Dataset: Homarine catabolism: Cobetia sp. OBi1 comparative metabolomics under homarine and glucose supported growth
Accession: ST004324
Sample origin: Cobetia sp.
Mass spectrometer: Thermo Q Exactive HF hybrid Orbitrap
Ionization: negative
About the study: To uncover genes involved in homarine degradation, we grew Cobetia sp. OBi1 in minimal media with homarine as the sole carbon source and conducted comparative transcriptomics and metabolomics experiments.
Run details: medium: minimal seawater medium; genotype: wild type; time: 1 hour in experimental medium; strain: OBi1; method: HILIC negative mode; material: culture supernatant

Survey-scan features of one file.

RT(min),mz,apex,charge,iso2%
0.82,90.009,1.6e5,-,-
0.82,189.078,9.9e4,-,-
0.82,248.582,9.6e4,-,-
0.83,497.173,1.2e5,-,-
0.83,227.691,8.0e4,-,-
0.83,172.007,5.4e4,-,-
0.88,120.056,3.9e5,-,-
0.88,241.218,5.3e4,-,-
0.90,248.080,2.3e5,-,-
0.91,61.027,7.5e4,-,-
0.93,133.991,7.2e4,-,-
0.94,102.055,1.8e5,-,-
0.94,275.048,7.4e4,-,-
0.94,336.899,6.1e4,-,-
0.97,105.045,4.2e5,-,-
0.97,120.056,4.2e5,-,-
0.97,130.040,3.8e5,-,-
0.97,171.067,3.4e5,-,-
0.97,118.040,3.4e5,-,-
0.97,131.036,3.1e5,-,-
0.97,134.035,2.9e5,-,-
0.97,157.051,2.8e5,-,-
0.97,144.056,1.4e5,-,-
0.97,312.173,1.2e5,-,-
0.97,474.287,7.5e4,-,-
0.97,200.083,5.3e4,-,-
0.99,121.051,3.5e5,-,-
0.99,339.201,3.1e5,-,-
1.00,123.056,3.5e5,-,-
1.00,136.051,3.5e5,-,-
1.00,68.013,3.4e5,-,-
1.00,163.062,3.2e5,-,-
1.00,111.055,3.0e5,-,-
1.00,148.051,2.6e5,-,-
1.00,110.035,2.5e5,-,-
1.00,82.029,2.5e5,-,-
1.00,147.067,2.4e5,-,-
1.00,186.078,2.3e5,-,-
1.00,124.051,2.0e5,-,-
1.00,122.035,1.7e5,-,-
1.00,108.056,1.5e5,-,-
1.00,162.067,1.5e5,-,-
1.00,177.078,1.5e5,-,-
1.00,93.008,8.8e4,-,-
1.00,146.035,8.7e4,-,-
1.00,281.249,8.2e4,-,-
1.00,173.047,7.9e4,-,-
1.00,137.035,7.7e4,-,-
1.00,165.078,7.0e4,-,-
1.02,299.067,7.2e4,-,-
1.04,135.067,9.2e4,-,-
1.04,170.996,6.6e4,-,-
1.05,154.087,1.4e5,-,-
1.07,138.067,2.7e5,-,-
1.07,95.024,2.6e5,-,-
1.07,189.078,1.4e5,-,-
1.07,134.072,1.3e5,-,-
1.07,121.040,1.1e5,-,-
1.07,107.037,6.4e4,-,-
1.07,63.961,5.5e4,-,-
1.08,239.095,9.9e4,-,-
1.08,99.925,5.0e4,-,-
1.10,473.284,1.9e5,-,-
1.10,232.925,1.2e5,-,-
1.11,212.018,9.8e4,-,-
1.11,413.054,6.6e4,-,-
1.11,310.902,6.3e4,-,-
1.13,235.954,2.2e5,-,-
1.13,322.070,7.3e4,-,-
1.13,241.073,6.4e4,-,-
1.14,173.957,1.1e5,-,-
1.14,227.678,9.4e4,-,-
1.14,285.271,7.1e4,-,-
1.14,99.008,6.0e4,-,-
1.14,159.011,5.0e4,-,-
1.16,336.899,6.5e4,-,-
1.17,248.582,7.3e4,-,-
1.17,158.016,6.1e4,-,-
1.19,114.019,1.7e5,-,-
1.19,350.861,6.8e4,-,-
1.19,151.039,5.6e4,-,-
1.21,275.048,6.3e4,-,-
1.22,96.984,1.7e5,-,-
1.24,194.940,9.9e4,-,-
1.24,269.249,7.9e4,-,-
1.24,185.154,5.1e4,-,-
1.25,313.932,1.3e5,-,-
1.25,489.036,1.0e5,-,-
1.25,227.673,7.9e4,-,-
1.27,239.140,1.3e5,-,-
1.28,109.941,1.9e5,-,-
1.28,95.975,1.1e5,-,-
1.31,238.128,7.7e4,-,-
1.33,131.036,4.0e5,-,-
1.33,105.045,3.7e5,-,-
1.33,145.051,3.7e5,-,-
1.33,118.040,3.4e5,-,-
1.33,121.051,3.4e5,-,-
1.33,133.051,3.2e5,-,-
1.33,157.051,2.9e5,-,-
1.33,136.051,2.7e5,-,-
1.33,150.067,2.5e5,-,-
1.33,134.035,2.2e5,-,-
1.33,163.062,2.1e5,-,-
1.33,186.078,2.0e5,-,-
1.33,198.078,1.8e5,-,-
1.33,122.035,1.6e5,-,-
1.33,144.056,1.5e5,-,-
1.33,177.078,1.5e5,-,-
1.33,412.059,7.3e4,-,-
1.33,94.029,7.2e4,-,-
1.36,154.947,3.6e5,-,-
1.36,152.035,8.4e4,-,-
1.36,413.054,5.5e4,-,-
1.38,298.944,3.3e5,-,-
1.39,475.191,1.4e5,-,-
1.39,78.966,1.4e5,-,-
1.39,265.149,6.1e4,-,-
1.39,61.036,5.3e4,-,-
1.39,200.083,5.1e4,-,-
1.41,145.051,2.8e5,-,-
1.41,239.068,2.3e5,-,-
1.42,121.051,3.0e5,-,-
1.42,238.072,2.7e5,-,-
1.42,130.040,2.3e5,-,-
1.42,171.067,2.0e5,-,-
1.42,393.081,1.8e5,-,-
1.42,133.051,1.7e5,-,-
1.42,159.067,1.2e5,-,-
1.42,90.009,1.0e5,-,-
1.42,175.062,9.8e4,-,-
1.42,100.003,8.0e4,-,-
1.42,93.008,7.4e4,-,-
1.42,61.017,5.8e4,-,-
1.42,190.073,5.7e4,-,-
1.44,150.067,1.6e5,-,-
1.44,236.097,1.3e5,-,-
1.44,165.040,1.1e5,-,-
1.44,248.582,8.7e4,-,-
1.44,241.218,7.0e4,-,-
1.44,354.118,6.3e4,-,-
1.45,293.177,2.7e5,-,-
1.45,163.062,1.8e5,-,-
1.45,278.006,1.4e5,-,-
1.45,281.140,1.3e5,-,-
1.45,207.139,1.2e5,-,-
1.45,288.019,1.1e5,-,-
1.45,227.990,1.0e5,-,-
1.45,173.083,9.4e4,-,-
1.45,224.057,8.1e4,-,-
1.45,168.989,6.7e4,-,-
1.45,239.061,5.9e4,-,-
1.45,146.035,5.4e4,-,-
1.47,255.026,2.2e5,-,-
1.47,241.054,1.5e5,-,-
1.47,252.088,1.3e5,-,-
1.47,295.098,1.2e5,-,-
1.47,281.119,1.1e5,-,-
1.47,234.150,1.1e5,-,-
1.47,255.070,1.1e5,-,-
1.47,172.007,8.4e4,-,-
1.47,133.991,7.1e4,-,-
1.47,327.182,6.2e4,-,-
1.48,281.083,1.5e5,-,-
1.48,209.155,1.3e5,-,-
1.48,96.056,1.0e5,-,-
1.48,189.078,8.9e4,-,-
1.48,231.160,7.3e4,-,-
1.48,231.103,6.7e4,-,-
1.50,281.151,1.4e5,-,-
1.50,297.078,9.1e4,-,-
1.51,253.145,3.1e5,-,-
1.51,187.134,2.0e5,-,-
1.51,269.083,1.8e5,-,-
1.51,307.098,1.1e5,-,-
1.51,235.114,1.1e5,-,-
1.51,305.083,8.2e4,-,-
1.53,61.001,3.0e5,-,-
1.53,236.060,2.5e5,-,-
1.55,308.028,3.8e5,-,-
1.62,123.456,3.4e5,-,-
1.64,146.097,4.1e5,-,-
1.64,91.980,4.1e5,-,-
1.65,123.411,3.4e5,-,-
1.67,336.328,4.3e5,-,-
1.67,211.277,3.8e5,-,-
1.70,166.050,2.6e5,-,-
1.70,61.115,2.3e5,-,-
1.72,251.072,2.2e5,-,-
1.73,159.102,3.1e5,-,-
1.73,78.966,2.0e5,-,-
1.75,249.977,3.4e5,-,-
1.76,185.027,4.3e5,-,-
1.76,171.139,2.9e5,-,-
1.76,225.023,2.4e5,-,-
1.76,201.113,2.1e5,-,-
1.76,475.191,1.5e5,-,-
1.78,234.965,4.4e5,-,-
1.78,169.098,1.3e5,-,-
1.79,100.039,1.7e5,-,-
1.79,163.076,1.5e5,-,-
1.81,170.118,4.0e5,-,-
1.81,249.971,1.2e5,-,-
1.82,154.947,3.4e5,-,-
1.82,200.986,3.0e5,-,-
1.82,269.083,1.6e5,-,-
1.84,152.035,3.0e5,-,-
1.84,170.028,2.5e5,-,-
1.84,149.060,2.4e5,-,-
1.84,211.007,1.8e5,-,-
1.84,206.163,1.6e5,-,-
1.84,88.003,9.7e4,-,-
1.84,87.008,9.6e4,-,-
1.84,89.042,7.8e4,-,-
1.85,139.022,4.0e5,-,-
1.85,228.161,3.2e5,-,-
1.85,183.012,1.5e5,-,-
1.85,107.049,1.2e5,-,-
1.87,91.029,3.8e5,-,-
1.87,65.013,3.7e5,-,-
1.87,163.062,2.1e5,-,-
1.87,121.051,1.5e5,-,-
1.87,64.000,1.4e5,-,-
1.87,117.018,1.2e5,-,-
1.87,136.050,1.2e5,-,-
1.87,79.956,1.2e5,-,-
1.87,131.035,1.1e5,-,-
1.88,421.004,2.7e5,-,-
1.88,154.087,2.0e5,-,-
1.88,115.039,1.2e5,-,-
1.88,123.457,1.0e5,-,-
1.88,139.112,6.3e4,-,-
1.90,715.144,2.2e5,-,-
1.90,220.989,1.4e5,-,-
1.90,216.010,1.0e5,-,-
1.91,137.024,4.2e5,-,-
1.91,61.001,3.7e5,-,-
1.91,155.988,2.9e5,-,-
1.91,129.055,1.2e5,-,-
1.91,170.082,1.1e5,-,-
1.91,95.975,1.1e5,-,-
1.91,61.036,9.1e4,-,-
1.93,180.033,3.6e5,-,-
1.93,199.097,3.4e5,-,-
1.93,220.976,1.9e5,-,-
1.93,168.030,1.5e5,-,-
1.93,227.650,1.4e5,-,-
1.94,117.091,4.3e5,-,-
1.94,215.998,1.1e5,-,-
1.94,300.171,1.0e5,-,-
1.94,241.073,9.3e4,-,-
1.96,149.076,2.8e5,-,-
1.96,193.018,1.7e5,-,-
1.96,172.991,1.3e5,-,-
1.96,189.113,1.2e5,-,-
1.96,141.091,1.1e5,-,-
1.96,101.023,6.6e4,-,-
1.96,151.076,5.9e4,-,-
1.97,248.080,2.9e5,-,-
1.97,239.002,2.6e5,-,-
1.97,229.018,1.3e5,-,-
1.97,337.332,1.0e5,-,-
1.97,111.936,8.9e4,-,-
1.97,474.287,8.7e4,-,-
1.99,120.056,3.7e5,-,-
1.99,293.177,2.0e5,-,-
1.99,296.143,1.6e5,-,-
1.99,136.948,6.4e4,-,-
2.00,383.970,3.6e5,-,-
2.00,158.090,1.1e5,-,-
2.00,108.020,9.3e4,-,-
2.00,304.066,9.2e4,-,-
2.00,182.021,9.1e4,-,-
2.00,139.076,7.8e4,-,-
2.00,479.008,6.7e4,-,-
2.02,146.024,3.2e5,-,-
2.02,358.958,2.8e5,-,-
2.02,163.040,2.6e5,-,-
2.02,436.935,1.9e5,-,-
2.02,185.990,1.7e5,-,-
2.02,133.065,1.3e5,-,-
2.03,238.072,2.5e5,-,-
2.03,112.040,1.5e5,-,-
2.03,429.044,1.2e5,-,-
2.03,150.049,8.4e4,-,-
2.03,215.083,6.2e4,-,-
2.03,63.961,6.0e4,-,-
2.05,121.051,4.1e5,-,-
2.05,214.145,3.8e5,-,-
2.05,150.067,3.2e5,-,-
2.05,163.062,3.1e5,-,-
2.05,159.067,2.8e5,-,-
2.05,147.067,2.6e5,-,-
2.05,118.040,2.6e5,-,-
2.05,136.050,2.2e5,-,-
2.05,164.035,1.7e5,-,-
2.05,247.029,1.2e5,-,-
2.05,197.082,9.0e4,-,-
2.05,93.017,7.9e4,-,-
2.05,227.057,7.3e4,-,-
2.05,100.003,7.0e4,-,-
2.05,172.105,6.5e4,-,-
2.05,135.035,6.1e4,-,-
2.06,187.061,3.3e5,-,-
2.06,149.024,2.9e5,-,-
2.06,71.013,1.3e5,-,-
2.08,173.082,2.4e5,-,-
2.08,100.039,1.5e5,-,-
2.08,61.017,1.1e5,-,-
2.08,111.019,9.1e4,-,-
2.08,199.061,6.5e4,-,-
2.09,111.044,1.2e5,-,-
2.09,238.128,8.8e4,-,-
2.11,486.000,1.8e5,-,-
2.11,255.013,1.4e5,-,-
2.11,212.132,1.1e5,-,-
2.12,167.107,7.4e4,-,-
2.12,281.249,6.3e4,-,-
2.12,299.093,6.3e4,-,-
2.14,65.013,4.3e5,-,-
2.14,92.024,3.4e5,-,-
2.14,217.108,1.3e5,-,-
2.14,168.050,9.6e4,-,-
2.14,258.922,8.2e4,-,-
2.14,174.954,6.7e4,-,-
2.15,204.017,2.4e5,-,-
2.15,248.582,9.1e4,-,-
2.15,99.044,7.5e4,-,-
2.17,185.082,4.4e5,-,-
2.17,256.029,3.3e5,-,-
2.17,151.092,3.0e5,-,-
2.17,271.029,9.9e4,-,-
2.17,340.204,9.5e4,-,-
2.18,94.029,3.3e5,-,-
2.18,194.013,1.9e5,-,-
2.18,272.024,1.7e5,-,-
2.18,167.071,1.4e5,-,-
2.18,174.108,1.1e5,-,-
2.18,197.082,9.6e4,-,-
2.18,139.022,5.9e4,-,-
2.20,127.039,1.8e5,-,-
2.20,119.049,1.5e5,-,-
2.20,199.025,1.1e5,-,-
2.20,178.051,7.7e4,-,-
2.20,227.058,6.1e4,-,-
2.21,151.006,4.3e5,-,-
2.21,131.071,4.3e5,-,-
2.21,168.030,3.2e5,-,-
2.21,74.990,2.5e5,-,-
2.21,127.076,2.1e5,-,-
2.21,155.071,2.1e5,-,-
2.21,92.021,1.9e5,-,-
2.21,123.044,1.8e5,-,-
2.21,201.077,1.5e5,-,-
2.21,196.054,1.3e5,-,-
2.21,113.024,1.3e5,-,-
2.21,93.018,1.3e5,-,-
2.21,225.161,1.2e5,-,-
2.21,241.145,1.2e5,-,-
2.21,113.060,1.1e5,-,-
2.21,173.046,1.0e5,-,-
2.21,192.066,1.0e5,-,-
2.21,161.082,9.5e4,-,-
2.21,197.999,8.5e4,-,-
2.21,185.987,5.6e4,-,-
2.21,241.073,5.4e4,-,-
2.23,113.035,4.0e5,-,-
2.23,189.113,3.7e5,-,-
2.23,201.113,2.8e5,-,-
2.23,166.081,2.3e5,-,-
2.23,151.039,2.3e5,-,-
2.23,313.176,2.3e5,-,-
2.23,189.077,2.2e5,-,-
2.23,203.129,2.2e5,-,-
2.23,170.118,2.0e5,-,-
2.23,141.055,2.0e5,-,-
2.23,203.093,1.8e5,-,-
2.23,196.036,1.6e5,-,-
2.23,215.093,1.6e5,-,-
2.23,175.097,1.5e5,-,-
2.23,150.055,1.5e5,-,-
2.23,169.050,1.5e5,-,-
2.23,233.103,1.4e5,-,-
2.23,227.129,1.4e5,-,-
2.23,211.098,1.3e5,-,-
2.23,227.646,1.2e5,-,-
2.23,251.998,1.1e5,-,-
2.23,183.066,1.1e5,-,-
2.23,97.065,8.9e4,-,-
2.23,238.089,8.1e4,-,-
2.23,127.050,6.9e4,-,-
2.23,283.630,6.4e4,-,-
2.25,204.034,3.8e5,-,-
2.25,212.016,1.4e5,-,-
2.25,169.098,1.0e5,-,-
2.25,205.018,6.9e4,-,-
2.26,87.044,4.3e5,-,-
2.26,227.997,1.9e5,-,-
2.28,299.093,9.4e4,-,-
2.28,170.996,7.5e4,-,-
